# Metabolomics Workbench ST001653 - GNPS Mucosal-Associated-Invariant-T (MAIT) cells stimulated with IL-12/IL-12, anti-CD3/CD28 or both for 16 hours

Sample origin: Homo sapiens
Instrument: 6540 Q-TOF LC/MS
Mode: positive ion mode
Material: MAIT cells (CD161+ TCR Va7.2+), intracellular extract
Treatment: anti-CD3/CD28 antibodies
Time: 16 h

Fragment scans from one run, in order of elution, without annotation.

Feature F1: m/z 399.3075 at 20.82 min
85.9973 34
90.9763 144
102.0546 64
116.0517 51
137.0261 28
141.0140 28
146.9085 31
147.1088 29
179.0653 77
263.1198 37
311.2901 106
316.1426 69
343.2185 27
356.7165 76
369.2378 84
381.2421 42
390.0855 27
399.3078 1000

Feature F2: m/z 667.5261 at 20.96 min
154.0354 22
234.1761 30
267.2276 28
307.2215 25
311.2849 26
321.1913 20
329.8672 20
396.3435 21
451.2841 26
465.9194 43
508.3544 20
598.7063 28
600.8585 25
601.0257 26
627.8582 30
634.3342 25
647.7241 56
667.5263 1000

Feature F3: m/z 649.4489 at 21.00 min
101.9928 8
135.0706 6
177.1104 15
179.0691 6
184.0748 8
306.1708 9
332.8384 14
360.2087 7
464.2383 6
475.2622 14
493.3432 9
559.3784 11
574.3292 6
606.4714 8
609.1989 6
617.5700 6
634.4114 6
649.4478 1000

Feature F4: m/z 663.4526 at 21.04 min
198.0484 29
271.2625 43
275.1276 34
439.1980 30
462.3660 42
495.2643 183
496.2682 57
551.3254 343
552.3291 225
553.3354 53
607.3906 688
608.3928 306
609.3955 41
631.3909 33
650.7438 33
663.4570 1000

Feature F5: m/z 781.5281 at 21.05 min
118.1236 35
122.0929 68
184.0714 46
226.9510 57
359.2110 28
369.1144 41
391.2745 39
492.8806 47
510.8382 45
544.2804 45
580.3888 47
580.8630 28
625.4143 27
662.4735 25
680.4306 28
739.4476 33
747.9884 55
781.5269 1000

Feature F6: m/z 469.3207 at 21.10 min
64.9770 103
81.0695 43
111.9922 34
124.0786 89
133.0852 40
141.0916 29
166.0891 78
170.1523 47
210.0890 32
247.1284 38
265.9597 76
277.2487 68
285.2216 57
329.1687 73
403.1480 43
427.8175 23
437.2378 41
469.3187 1000

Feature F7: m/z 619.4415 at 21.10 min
81.0310 22
81.0694 32
95.0846 21
139.0366 22
163.1055 31
220.1063 28
288.9257 43
335.0993 24
342.7172 23
352.2341 16
404.3057 30
453.2959 26
547.4026 15
587.1307 17
604.3615 36
608.0986 42
609.9396 21
619.4390 1000

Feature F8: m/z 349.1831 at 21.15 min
85.9985 27
91.0595 21
103.0750 75
124.9918 75
151.0960 58
170.9917 58
194.9615 74
199.0280 27
253.2301 115
259.8428 18
261.1481 80
265.1305 105
317.2067 121
317.2613 7
319.2607 117
349.1834 1000

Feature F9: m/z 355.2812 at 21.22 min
60.0790 21
60.0882 11
69.0683 21
82.9449 40
90.9761 151
104.9548 16
109.0987 29
112.0738 36
145.0101 40
210.9133 20
220.9370 25
221.9396 18
240.2322 14
243.0479 19
278.2056 30
298.0907 21
299.1182 28
355.2812 1000

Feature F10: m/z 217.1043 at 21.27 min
101.0792 172
101.0955 59
112.9908 503
113.0941 205
113.1385 23
173.0581 180
217.1042 1000

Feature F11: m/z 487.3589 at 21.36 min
81.0680 23
83.0482 13
90.9755 22
99.1172 10
118.9712 9
207.1001 14
226.9508 19
242.1241 13
260.9290 13
329.1703 15
350.8833 13
355.2224 7
358.1556 13
408.2370 8
412.2490 9
414.1349 10
455.2674 8
487.3594 1000

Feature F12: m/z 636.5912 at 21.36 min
153.1618 39
182.1185 65
250.1873 41
266.9942 39
283.2623 272
309.2776 183
310.2789 74
311.2908 37
407.2707 68
421.2924 37
429.2786 42
437.3170 62
459.7859 38
465.3163 135
466.2119 38
503.2975 35
573.6759 55
636.5907 1000

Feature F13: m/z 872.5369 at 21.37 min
621.4812 79
804.5494 1000
805.5528 496
806.5566 84
872.5424 85

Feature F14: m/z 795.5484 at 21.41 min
105.0010 79
111.1170 94
133.0988 71
184.0727 354
203.1089 84
334.1315 71
367.3338 103
485.2793 75
494.2492 102
523.4595 81
541.4163 80
557.4153 105
564.3927 113
581.3940 136
624.4116 83
639.4044 76
721.2576 80
795.5444 1000

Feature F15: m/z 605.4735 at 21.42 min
89.0579 115
93.0298 87
123.0413 151
242.0952 92
251.1516 121
265.9594 175
271.1649 95
310.2059 111
327.2515 112
349.2326 78
402.1835 151
461.3569 99
496.2611 78
535.3271 100
551.3217 105
561.4444 125
587.4102 113
605.4753 1000

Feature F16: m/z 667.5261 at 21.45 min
123.1145 29
129.9848 25
186.1214 22
200.9473 26
208.1395 42
245.0707 44
311.2944 74
327.2289 24
328.2300 45
369.2719 40
398.7976 24
451.2443 29
451.2620 23
579.4298 26
636.4728 27
647.3843 23
654.1518 30
667.5264 1000

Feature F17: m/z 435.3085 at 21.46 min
68.9917 50
85.0997 88
89.0588 39
90.9774 127
106.9510 72
186.8853 127
194.9314 80
195.9655 95
221.1126 43
246.8560 36
300.8486 34
304.8624 21
336.1960 28
367.1872 31
396.2581 26
399.2788 29
405.3339 44
435.3068 1000

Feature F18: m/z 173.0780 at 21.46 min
95.4617 226
96.9592 1000
100.6273 143
113.4727 812
113.5091 80

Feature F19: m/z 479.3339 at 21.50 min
97.0625 40
127.1488 43
163.0724 31
175.1504 30
216.9208 8
219.8507 8
224.0858 22
242.1243 10
266.9669 24
271.0324 11
271.0488 9
305.1548 11
305.9070 9
359.3498 10
439.2285 17
449.2798 20
464.3345 17
479.3335 1000

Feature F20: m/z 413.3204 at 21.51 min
83.0485 58
95.0870 61
100.1100 35
173.0942 35
183.0437 67
195.0296 50
205.0584 61
217.1002 56
238.9100 24
261.1324 37
269.0249 32
281.2438 33
301.1366 138
302.1400 85
338.2815 41
357.1469 59
379.2079 22
413.3238 1000

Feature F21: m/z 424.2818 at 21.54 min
90.9737 356
96.9913 1000
98.9893 750
105.0684 376
117.0894 614
133.0995 304
220.9329 942
237.1463 845
245.1517 509
280.2998 396
297.2393 418
301.1368 345
307.1506 417
357.1445 570
358.1464 601
359.1422 284
380.3827 400
424.2761 690

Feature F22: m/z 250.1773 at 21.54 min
61.9338 213
99.0420 1000
104.0470 270
106.0661 718
106.0956 76
142.0003 793
142.0332 83
142.0471 65
163.1696 97
184.8864 109
205.1162 294
209.1871 392
211.7707 175
227.1424 45
250.1749 563

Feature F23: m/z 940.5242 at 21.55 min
86.0935 57
525.7892 47
662.3661 44
745.4761 53
804.5526 1000
805.5509 538
806.5560 150
806.6447 44
807.2317 42
872.5347 150
873.5374 114
875.3252 44
917.6216 45

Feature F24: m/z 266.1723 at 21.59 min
64.0097 349
84.0873 876
84.1164 70
84.9593 900
84.9856 76
95.0858 782
95.1141 105
98.9849 899
175.0649 110
184.8828 308
209.8109 206
241.1944 476
245.1144 1000
245.2048 42

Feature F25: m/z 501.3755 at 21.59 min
121.1003 16
197.0796 20
222.9289 25
255.2330 27
299.1891 17
311.2148 24
366.8594 14
383.2781 8
423.4997 8
425.3150 31
427.2975 11
469.2873 38
469.3593 13
485.1985 33
485.3377 17
501.3758 1000

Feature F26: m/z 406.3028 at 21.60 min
81.0184 1000
94.0262 510
95.0325 53
108.0416 106
123.0651 60
136.0735 72
150.0879 90
178.1199 151
192.1346 43
206.1490 64
207.1567 42
221.1752 177
248.1598 73
250.1771 549
251.1804 98
266.1721 198
362.3007 70

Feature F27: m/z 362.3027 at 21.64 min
84.9605 83
85.0990 91
87.0427 98
89.0581 165
90.9769 1000
91.9791 73
136.9886 178
158.9629 131
193.1402 180
238.9966 65
240.2293 255
262.2143 209
291.1371 100
307.2669 67
362.3049 50

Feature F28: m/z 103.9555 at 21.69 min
60.0805 1000
96.0153 49

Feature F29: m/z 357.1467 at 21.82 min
60.0530 308
88.0766 182
90.9750 202
99.0429 429
99.0814 33
100.0739 371
100.1175 35
134.0576 286
141.0883 124
154.0586 54
177.0839 150
197.0339 113
226.9379 36
234.1727 284
236.0299 199
308.1943 49
315.1788 237
357.1509 1000

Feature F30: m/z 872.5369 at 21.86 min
745.4738 45
804.5479 1000
805.5502 527
806.5552 131
872.5358 196

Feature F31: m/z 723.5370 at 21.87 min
60.0801 92
86.0945 37
111.0055 43
117.0887 51
342.2093 52
368.1799 34
380.2104 42
540.4721 34
553.3332 31
588.7767 41
649.5255 50
664.4710 153
665.4650 87
666.4755 33
680.4714 36
685.4378 118
691.4296 31
723.5371 1000

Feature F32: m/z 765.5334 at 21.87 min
164.0065 123
221.1131 37
226.9499 124
352.7969 43
357.1441 55
393.2564 40
424.8951 63
427.1534 62
470.1544 50
548.3233 59
561.1078 56
573.1526 35
593.3703 36
595.4189 37
643.8843 44
707.4957 38
744.1892 39
765.5311 1000

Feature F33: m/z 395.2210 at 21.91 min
60.0802 302
100.9683 289
101.0577 283
116.9826 283
141.0197 830
155.0371 319
158.9935 400
170.9926 757
173.0126 426
175.0051 291
181.0966 314
185.0100 301
187.0083 244
307.1883 385
313.1638 843
315.1607 266
325.0887 351
357.1478 1000

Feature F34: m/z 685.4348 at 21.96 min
158.9619 22
283.1039 25
301.1206 23
329.1498 23
342.0192 35
343.2783 31
356.0681 26
377.2337 27
415.2494 36
518.2596 26
611.0344 42
612.4099 22
618.5096 23
619.4368 26
649.4097 30
649.4617 29
669.5759 28
685.4355 1000

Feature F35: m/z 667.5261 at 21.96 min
187.9477 40
197.0799 41
221.1337 47
267.1637 30
283.2640 29
293.2055 82
307.2093 26
336.9244 29
393.3350 27
491.3299 29
535.3910 46
536.3775 36
606.3947 53
611.5468 28
623.3826 43
635.4003 40
659.3824 58
667.5269 1000

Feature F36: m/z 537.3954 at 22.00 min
89.0587 164
95.0839 44
129.0916 103
177.1129 63
236.1624 83
279.1880 48
283.2625 115
308.1804 75
325.1579 65
327.1937 47
353.2600 46
360.2206 58
456.0810 54
465.9536 50
469.9982 55
480.3457 76
531.3472 62
537.3938 1000

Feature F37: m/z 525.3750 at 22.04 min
80.9464 126
90.9741 165
129.9865 87
153.0512 177
265.9595 95
279.1903 91
295.1866 315
295.2996 183
309.1982 104
353.2269 223
361.7934 189
363.7870 99
451.7829 123
467.3432 89
479.3725 121
498.4177 85
504.2459 107
525.3749 1000

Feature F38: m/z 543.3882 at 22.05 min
89.0587 52
90.9765 105
129.9872 66
273.1001 34
274.8777 44
301.2157 40
332.0968 54
369.2363 63
391.1904 57
444.3159 38
487.2882 70
499.3353 39
510.2327 120
511.2767 80
511.3723 38
527.8127 115
529.9937 51
543.3885 1000

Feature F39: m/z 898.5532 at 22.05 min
164.0758 61
226.9496 61
510.3085 112
522.9498 78
544.8177 67
569.3631 104
629.0855 65
647.5004 123
657.5603 88
694.7438 65
726.0735 68
771.4787 64
830.5624 1000
830.9969 162
831.5681 921
832.5752 294
833.5725 102
898.5587 594

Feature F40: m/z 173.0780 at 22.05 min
133.9279 489
146.0816 1000
146.1229 52

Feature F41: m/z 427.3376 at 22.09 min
64.9766 80
71.0839 158
90.9754 146
95.0864 271
130.0826 94
139.1097 57
148.0627 86
158.9626 270
166.0978 131
185.1152 80
226.9473 159
245.1480 106
272.0075 82
280.8230 76
309.0184 56
352.2440 61
359.1419 134
427.3376 1000

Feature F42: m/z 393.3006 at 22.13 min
76.9956 273
80.9450 182
85.0996 229
90.9744 184
126.0514 191
126.8972 187
139.0032 161
140.0104 180
153.0517 171
169.0510 200
213.0390 154
290.2427 232
309.2469 184
313.1646 165
314.1737 209
327.2267 875
335.2989 382
393.2982 1000

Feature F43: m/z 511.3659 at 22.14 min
71.0831 151
124.0134 88
133.0842 97
155.0290 92
207.0749 88
229.1913 88
253.1701 72
283.1512 84
293.2067 138
358.1428 82
409.7727 165
415.2620 109
415.7795 164
422.1861 111
437.2789 76
453.3645 96
470.3260 86
511.3673 1000

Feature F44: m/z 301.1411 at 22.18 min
87.0640 1000
87.1002 43
130.1264 52
147.0495 63
152.9429 126
161.0144 240
163.0692 152

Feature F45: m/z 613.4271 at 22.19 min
100.1106 31
135.0999 27
233.0674 30
269.1281 18
285.1936 31
297.2620 24
326.2068 20
343.2407 25
378.8145 18
411.4094 14
437.2675 30
467.4068 32
490.3783 22
564.0025 19
570.4451 20
597.3902 51
597.4557 15
613.4273 1000

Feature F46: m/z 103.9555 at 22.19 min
77.0389 1000
77.0652 110

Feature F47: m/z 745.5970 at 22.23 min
126.0870 997
219.1384 433
249.1063 407
253.1037 804
261.1043 500
310.8333 735
361.1971 765
367.2078 1000
408.9065 547
422.3145 597
469.8029 814
543.1402 400
552.1842 685
556.2681 478
591.1268 441
620.1492 892
701.4740 408
728.1960 478

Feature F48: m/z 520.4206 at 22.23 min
86.0002 46
89.0570 51
153.0524 62
193.1147 42
293.1389 44
294.8219 49
309.2784 1000
310.2802 177
311.2825 51
327.2505 46
355.2788 107
395.1001 54
447.3933 51
490.3170 41
499.1848 41

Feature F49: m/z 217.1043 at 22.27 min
82.9434 572
82.9616 100
93.0699 1000
93.1098 70
93.1261 59
99.9663 273
119.1340 45
165.0935 409
175.0226 67
186.1270 657
217.1057 289

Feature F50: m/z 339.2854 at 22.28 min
69.0689 387
75.0993 353
103.0724 283
103.0833 152
103.8604 103
156.9743 111
190.2299 135
245.8658 125
285.1401 42
301.1381 49
310.1665 351
335.3478 135
339.2862 1000

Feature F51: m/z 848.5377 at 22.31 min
86.0957 43
598.4852 58
721.4802 95
780.5481 1000
781.5533 503
782.5543 110
783.5538 41
848.5395 369

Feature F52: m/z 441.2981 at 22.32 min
68.9948 166
90.9776 321
91.0011 30
176.9216 185
191.1807 80
193.1179 190
240.1193 81
276.8709 105
303.1312 47
315.1560 288
323.2274 51
359.2430 62
359.3119 59
367.2777 89
382.3636 24
400.1107 100
439.3618 30
441.2960 1000

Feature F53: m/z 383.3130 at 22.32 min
80.9473 115
92.9952 32
95.0432 58
95.0829 46
97.1019 123
102.0633 143
130.0932 128
136.1183 74
144.1154 24
173.0123 24
181.0813 104
227.7817 28
295.1889 76
296.1949 25
324.1223 45
338.3375 38
350.2526 71
383.3131 1000

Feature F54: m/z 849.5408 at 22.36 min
146.9818 57
598.4833 56
722.4716 74
780.5461 44
781.5529 1000
782.5555 218
783.5648 84
784.5732 51
813.5521 52
849.5408 298

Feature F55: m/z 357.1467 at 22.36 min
73.0278 330
73.0453 257
90.9743 240
116.0669 123
168.8911 58
220.9308 1000
226.2118 74
240.2327 170
246.1485 101
270.2797 105
357.1443 822

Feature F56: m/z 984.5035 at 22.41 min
200.9514 182
629.0920 143
720.4560 139
749.0139 244
752.7709 203
772.4921 465
780.5463 613
781.5475 518
830.5693 662
831.3531 141
831.5730 581
848.5369 537
849.3730 169
849.5363 300
850.5415 287
920.8412 136
932.6273 166
984.4951 1000

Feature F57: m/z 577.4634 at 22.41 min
67.0145 430
82.0739 407
90.9769 758
95.0840 636
135.0786 851
175.1273 746
226.9522 545
277.0937 727
297.1803 429
310.1679 549
349.2365 509
356.2854 1000
396.9111 397
411.3489 547
434.3277 413
475.3743 578
505.3029 688
507.3206 574

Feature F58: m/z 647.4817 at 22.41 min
81.0317 60
90.9762 70
177.1068 79
186.1244 106
200.9525 63
213.1476 42
269.2457 48
306.8779 40
337.1418 64
418.2538 43
444.0837 34
495.4332 47
511.1527 43
536.8929 60
564.8221 54
613.9024 39
634.6193 58
647.4753 1000

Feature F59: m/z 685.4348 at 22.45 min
91.0536 62
115.1097 33
133.0819 26
216.0692 28
288.9218 48
337.1592 22
406.3246 24
425.3426 23
432.0780 31
442.3176 30
475.0008 34
484.7644 27
493.1153 50
532.2636 23
619.4837 56
669.5137 58
678.9534 23
685.4339 1000

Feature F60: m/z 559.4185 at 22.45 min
98.9728 59
127.0762 84
210.8979 90
220.9315 64
220.9450 42
227.1996 39
288.9227 313
290.9146 40
311.2954 83
318.2380 68
339.1546 58
356.9070 59
426.2410 41
475.1743 37
489.4186 64
494.3509 44
532.3594 37
559.4165 1000

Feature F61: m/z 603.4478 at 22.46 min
64.9736 36
73.0658 86
89.0591 174
111.1151 160
262.9233 134
293.2106 55
363.2856 81
379.2364 52
405.2942 44
418.9499 42
431.2586 36
459.3358 36
502.3172 78
502.3723 36
537.1185 132
539.1162 79
565.3860 44
603.4448 1000

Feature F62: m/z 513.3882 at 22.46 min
123.0405 293
127.1091 877
143.0122 823
233.1127 271
275.1950 246
283.2628 747
293.2130 326
311.2324 432
343.2240 305
345.1631 353
361.2685 322
365.2248 281
393.2123 431
451.7791 280
453.7815 316
455.3518 273
495.3737 1000
496.3820 309

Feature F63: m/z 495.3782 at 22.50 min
73.0284 368
80.9464 229
90.9758 177
159.0787 356
169.0368 171
185.0755 159
195.0963 163
218.1992 177
236.1678 160
274.7928 256
299.1866 112
324.2570 251
337.0656 279
407.2655 131
430.8268 219
455.3118 265
463.8471 252
495.3784 1000

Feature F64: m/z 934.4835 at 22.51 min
86.0955 285
146.9783 61
226.9487 90
295.1216 63
376.1406 70
531.1453 59
597.4769 166
635.3398 57
677.4265 118
743.3318 123
780.5518 472
781.5546 102
782.5570 97
830.5630 76
848.5312 113
880.6592 66
904.4651 100
934.4781 1000

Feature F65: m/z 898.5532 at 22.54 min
647.5018 44
771.4914 114
830.5664 1000
831.5702 535
832.5721 200
898.5519 282

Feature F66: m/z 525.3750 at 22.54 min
83.0853 38
229.1200 76
246.9447 41
262.9203 44
279.1937 112
282.1718 63
293.2062 44
321.1971 31
321.7480 53
323.2199 29
353.2326 59
369.2278 57
453.7795 55
480.5750 34
486.9896 93
495.3387 40
509.4001 31
525.3754 1000

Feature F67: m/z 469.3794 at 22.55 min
64.9768 39
80.9458 115
105.0690 36
110.0334 62
123.1138 56
134.9998 106
189.0851 39
200.9489 34
237.1205 31
256.0717 38
318.7871 102
329.1663 34
357.2307 51
387.9994 56
395.2445 40
404.0965 54
439.8043 112
469.3849 1000

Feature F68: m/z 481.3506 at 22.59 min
68.9923 82
69.0688 61
71.0732 102
90.9758 41
168.0011 43
209.1140 34
210.9030 76
283.1689 68
288.9157 73
295.1260 69
324.2253 49
365.1947 47
365.2772 38
407.2891 120
435.3390 39
442.3249 36
446.2619 66
481.3510 1000

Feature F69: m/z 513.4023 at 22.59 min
161.0661 193
243.9347 124
261.1835 49
281.9248 70
297.2219 48
339.2255 104
345.2354 47
353.7894 56
400.1756 112
401.2234 47
403.2066 67
442.7956 124
459.2672 56
496.3785 51
497.1596 42
497.3828 57
501.2956 43
513.4085 1000

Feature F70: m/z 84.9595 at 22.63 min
69.1240 1000

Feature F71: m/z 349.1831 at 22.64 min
83.0504 121
90.0137 41
90.9741 47
98.0440 17
108.1046 59
110.9745 91
121.0869 11
121.9671 10
179.9835 15
183.1368 19
191.0742 11
256.2443 10
261.1244 64
303.0699 63
319.1439 60
349.1831 1000

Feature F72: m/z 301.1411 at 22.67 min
83.0838 1000
116.0524 867
116.0889 48
144.9268 356
193.0682 285
206.0497 226
235.2623 138
291.3064 62
301.1416 617

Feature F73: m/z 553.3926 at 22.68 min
71.0839 156
133.0859 91
210.1153 133
289.1235 118
313.1811 1000
314.1837 411
321.2106 110
350.8883 165
377.2137 102
381.2570 145
395.2809 96
447.3403 91
469.7088 122
488.1022 111
489.8052 129
527.9575 204
537.8386 95
553.3868 876

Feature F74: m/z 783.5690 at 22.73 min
80.9479 46
87.0937 51
227.1974 113
311.2812 99
355.1519 59
479.3314 74
578.5206 70
582.3571 99
582.3956 53
598.7438 49
600.5056 45
668.7817 56
684.5168 53
723.4691 69
725.4949 66
737.3569 43
739.1938 44
783.5676 1000
